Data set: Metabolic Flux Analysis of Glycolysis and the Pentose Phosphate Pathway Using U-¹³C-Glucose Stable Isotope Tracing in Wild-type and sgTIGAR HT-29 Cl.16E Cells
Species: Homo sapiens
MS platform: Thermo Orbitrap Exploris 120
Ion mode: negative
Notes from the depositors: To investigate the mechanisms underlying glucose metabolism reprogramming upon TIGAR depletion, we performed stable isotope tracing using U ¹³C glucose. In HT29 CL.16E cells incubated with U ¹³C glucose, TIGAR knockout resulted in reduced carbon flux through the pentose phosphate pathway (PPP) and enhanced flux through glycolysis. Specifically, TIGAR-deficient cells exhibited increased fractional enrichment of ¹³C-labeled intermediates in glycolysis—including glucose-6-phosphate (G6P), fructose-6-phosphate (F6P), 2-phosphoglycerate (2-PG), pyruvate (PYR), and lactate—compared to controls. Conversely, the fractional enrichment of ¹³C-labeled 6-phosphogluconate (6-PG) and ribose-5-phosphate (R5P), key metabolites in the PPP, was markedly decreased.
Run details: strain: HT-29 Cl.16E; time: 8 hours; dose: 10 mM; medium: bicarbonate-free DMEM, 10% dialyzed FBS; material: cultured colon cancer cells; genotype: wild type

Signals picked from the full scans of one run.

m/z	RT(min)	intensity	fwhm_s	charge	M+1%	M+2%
305.0231	5.30	3.4e5	3	1	9	-
143.9914	5.30	2.6e5	2	-	-	-
116.9725	5.30	2.0e5	3	-	-	-
154.0622	5.30	1.0e6	3	1	8	-
239.0398	5.30	3.9e5	3	1	10	-
387.0261	5.30	2.5e5	3	1	12	-
223.0200	5.30	2.4e5	3	-	-	-
340.0584	5.30	2.3e5	2	1	14	-
321.1303	5.31	4.6e5	4	-	-	-
640.1943	5.31	2.1e5	3	1	28	-
168.9894	5.32	4.7e5	10	-	-	-
649.0560	5.32	2.9e5	2	-	-	-
567.0526	5.32	6.9e5	2	1	18	-
78.9590	5.32	4.7e5	3	-	-	-
749.1222	5.32	4.6e5	2	1	23	-
572.0694	5.32	4.3e5	2	1	37	17
644.0392	5.32	3.4e5	2	1	23	-
654.0728	5.32	2.4e5	2	1	36	-
689.1006	5.33	7.6e5	2	1	25	10
684.0838	5.33	6.8e5	2	1	33	8
562.0358	5.33	6.1e5	2	1	21	-
193.0260	5.33	5.9e5	2	-	-	-
134.0472	5.33	5.6e5	3	-	-	-
112.0517	5.33	4.6e5	6	-	-	-
694.1174	5.33	4.3e5	2	1	42	19
744.1054	5.33	4.2e5	2	1	24	-
754.1387	5.33	3.0e5	2	1	46	18
320.0833	5.33	1.6e6	4	1	25	5
132.0487	5.33	6.6e5	1	-	-	-
134.8947	5.33	6.6e5	2	-	-	-
231.0235	5.33	6.2e5	1	-	-	-
322.0900	5.33	5.1e5	2	-	-	-
233.0302	5.33	4.0e5	2	-	-	-
671.1321	5.33	3.4e5	3	-	-	-
74.1247	5.33	2.9e5	2	-	-	-
406.0018	5.33	2.4e5	3	-	-	-
323.0933	5.33	2.3e5	2	-	-	-
136.8917	5.33	2.2e5	1	-	-	-
549.0840	5.34	7.6e5	3	-	-	-
195.0331	5.34	6.3e5	1	-	-	-
544.0673	5.34	6.1e5	2	-	-	-
548.0805	5.34	4.2e5	2	-	-	-
666.1154	5.34	3.3e5	3	-	-	-
250.0309	5.34	2.8e5	2	-	-	-
73.5673	5.34	2.7e5	2	-	-	-
104.0627	5.34	1.6e6	1	-	-	-
200.9862	5.34	6.9e5	1	-	-	-
170.0345	5.34	6.8e5	1	-	-	-
196.0364	5.34	6.0e5	1	1	21	-
135.0210	5.34	5.5e5	7	-	-	-
855.1255	5.34	2.6e5	2	1	51	-
811.1615	5.34	2.1e5	2	-	-	-
860.1418	5.34	2.0e5	2	1	70	-
195.0331	5.35	1.2e6	2	-	-	-
201.0710	5.35	1.1e6	1	-	-	-
231.0986	5.35	1.0e6	2	-	-	-
836.1539	5.35	8.2e5	2	1	33	52
858.1351	5.35	5.8e5	2	-	-	-
841.1706	5.35	5.6e5	2	1	50	53
421.1576	5.35	4.5e5	2	-	-	-
814.1717	5.35	4.4e5	2	1	27	56
194.9969	5.35	4.3e5	2	-	-	-
114.0188	5.35	4.2e5	2	-	-	-
195.0510	5.35	3.8e5	6	-	-	-
853.1184	5.35	3.8e5	2	-	-	-
809.1550	5.35	3.4e5	2	-	-	-
227.9606	5.35	2.8e5	2	-	-	-
819.1884	5.35	2.6e5	2	1	59	-
845.1835	5.35	2.5e5	2	-	-	-
172.0412	5.35	7.5e5	3	-	-	-
831.1373	5.35	6.7e5	2	1	28	70
863.1521	5.35	3.4e5	2	-	-	-
835.1502	5.35	3.1e5	2	-	-	-
840.1671	5.35	2.8e5	2	-	-	-
100.0404	5.35	2.1e5	3	-	-	-
168.0278	5.36	2.0e6	3	1	9	-
183.9707	5.36	1.7e6	3	1	15	-
170.0345	5.36	1.2e6	2	-	-	-
341.0763	5.36	1.1e6	2	-	-	-
324.1112	5.36	5.0e5	1	-	-	-
344.0864	5.36	3.5e5	2	-	-	-
167.9669	5.36	2.6e5	4	-	-	-
316.0609	5.36	2.5e5	1	-	-	-
314.1189	5.36	2.2e5	2	-	-	-
267.0722	5.36	2.0e5	1	-	-	-
318.0910	5.36	1.8e6	2	-	-	-
321.1011	5.36	1.5e6	2	-	-	-
200.9863	5.36	1.5e6	2	-	-	-
337.0630	5.36	1.3e6	2	1	21	-
322.1045	5.36	1.2e6	2	-	-	-
185.9774	5.36	1.1e6	2	-	-	-
196.0365	5.36	8.8e5	4	-	-	-
245.9711	5.36	7.4e5	2	-	-	-
342.0796	5.36	7.3e5	2	-	-	-
187.9842	5.36	7.2e5	2	-	-	-
323.1078	5.36	6.4e5	2	-	-	-
363.0583	5.36	6.0e5	2	-	-	-
147.0430	5.36	5.1e5	2	-	-	-
129.0194	5.36	5.0e5	3	-	-	-
364.0618	5.36	4.6e5	2	-	-	-
173.0445	5.36	4.3e5	3	-	-	-
533.0967	5.36	3.9e5	1	-	-	-
362.0549	5.36	2.9e5	2	-	-	-
365.0649	5.36	2.9e5	2	-	-	-
453.1031	5.36	2.5e5	2	-	-	-
305.0449	5.36	2.4e5	5	-	-	-
353.0368	5.36	2.4e5	1	-	-	-
175.0159	5.36	2.3e5	5	-	-	-
139.9810	5.36	2.2e5	2	-	-	-
357.0502	5.36	2.1e5	1	-	-	-
98.9392	5.36	2.1e5	2	-	-	-
100.9336	5.36	2.0e6	3	-	-	-
133.0143	5.36	1.3e6	4	-	-	-
339.0695	5.36	1.3e6	2	1	37	-
112.0121	5.36	1.1e6	4	-	-	-
113.0155	5.36	9.0e5	5	-	-	-
199.0555	5.36	7.1e5	4	-	-	-
361.0516	5.36	6.9e5	2	-	-	-
451.0963	5.36	6.5e5	2	-	-	-
186.9808	5.36	6.5e5	2	-	-	-
359.0448	5.36	5.7e5	2	-	-	-
171.0379	5.36	5.1e5	3	-	-	-
165.9602	5.36	5.0e5	3	-	-	-
343.0830	5.36	4.7e5	2	-	-	-
330.0766	5.36	4.7e5	2	-	-	-
92.0345	5.36	4.6e5	6	-	-	-
85.0295	5.36	4.6e5	2	-	-	-
247.9779	5.36	4.2e5	2	-	-	-
442.0731	5.36	3.4e5	2	-	-	-
810.1252	5.36	2.9e5	3	-	-	-
653.2748	5.36	2.8e5	3	-	-	-
137.0277	5.36	2.8e5	3	-	-	-
197.0399	5.36	2.8e5	4	-	-	-
444.0792	5.36	2.7e5	3	-	-	-
407.5691	5.36	2.6e5	4	-	-	-
632.2044	5.36	2.6e5	3	-	-	-
606.8776	5.36	2.5e5	3	-	-	-
377.0254	5.36	2.4e5	2	-	-	-
528.0036	5.36	2.3e5	9	-	-	-
249.9846	5.36	2.2e5	3	-	-	-
250.9880	5.36	2.1e5	2	-	-	-
209.0681	5.36	2.0e5	2	-	-	-
117.0104	5.37	2.0e6	1	-	-	-
203.0866	5.37	1.5e6	3	-	-	-
201.0711	5.37	1.4e6	3	1	17	15
207.0615	5.37	5.3e5	2	-	-	-
78.9590	5.37	4.0e5	5	-	-	-
204.0514	5.37	3.8e5	3	-	-	-
654.2781	5.37	2.7e5	3	-	-	-
815.1421	5.37	2.2e5	3	-	-	-
174.9884	5.37	2.0e5	4	-	-	-
303.0721	5.37	1.7e6	2	-	-	-
305.0789	5.37	1.4e6	2	-	-	-
301.0654	5.37	1.4e6	2	1	28	-
304.0754	5.37	1.2e6	2	-	-	-
306.0820	5.37	9.3e5	2	-	-	-
372.9633	5.37	6.9e5	2	-	-	-
404.5590	5.37	6.3e5	3	2	39	-
379.1358	5.37	5.1e5	2	-	-	-
308.0889	5.37	5.1e5	2	-	-	-
464.0551	5.37	4.1e5	1	-	-	-
265.1479	5.37	2.8e5	3	-	-	-
476.1392	5.37	2.1e5	3	-	-	-
221.0771	5.38	1.9e6	2	1	14	-
223.0838	5.38	9.7e5	2	-	-	-
307.0855	5.38	6.3e5	2	-	-	-
325.0539	5.38	5.8e5	2	-	-	-
407.0673	5.38	5.4e5	3	-	-	-
323.0473	5.38	5.2e5	2	-	-	-
225.0905	5.38	4.6e5	2	-	-	-
327.0607	5.38	4.3e5	2	-	-	-
224.0871	5.38	3.9e5	2	-	-	-
428.0574	5.38	3.8e5	2	-	-	-
326.0574	5.38	3.7e5	2	-	-	-
345.0292	5.38	3.2e5	2	-	-	-
218.0670	5.38	2.9e5	2	-	-	-
226.0939	5.38	2.5e5	2	-	-	-
309.0921	5.38	2.5e5	2	-	-	-
154.9987	5.38	1.9e5	2	-	-	-
114.0198	5.38	2.0e6	2	1	7	-
119.0171	5.38	1.6e6	1	-	-	-
73.0206	5.38	7.3e5	3	-	-	-
72.0091	5.38	3.7e5	2	-	-	-
431.0674	5.38	2.9e5	1	-	-	-
349.0426	5.38	2.8e5	2	-	-	-
348.0393	5.38	2.6e5	3	-	-	-
430.0642	5.38	2.4e5	2	-	-	-
406.0639	5.38	2.4e5	3	-	-	-
403.5556	5.38	2.3e5	4	-	-	-
350.0461	5.38	2.3e5	2	-	-	-
450.0395	5.38	2.1e5	1	-	-	-
330.0709	5.38	2.1e5	2	-	-	-
71.0139	5.39	1.7e6	3	-	-	-
117.0298	5.39	1.1e6	2	-	-	-
173.0091	5.39	1.1e6	2	-	-	-
116.0265	5.39	9.7e5	3	-	-	-
74.0239	5.39	6.4e5	2	-	-	-
192.0231	5.39	5.2e5	5	-	-	-
72.0172	5.39	4.8e5	2	-	-	-
126.9687	5.39	3.7e5	3	-	-	-
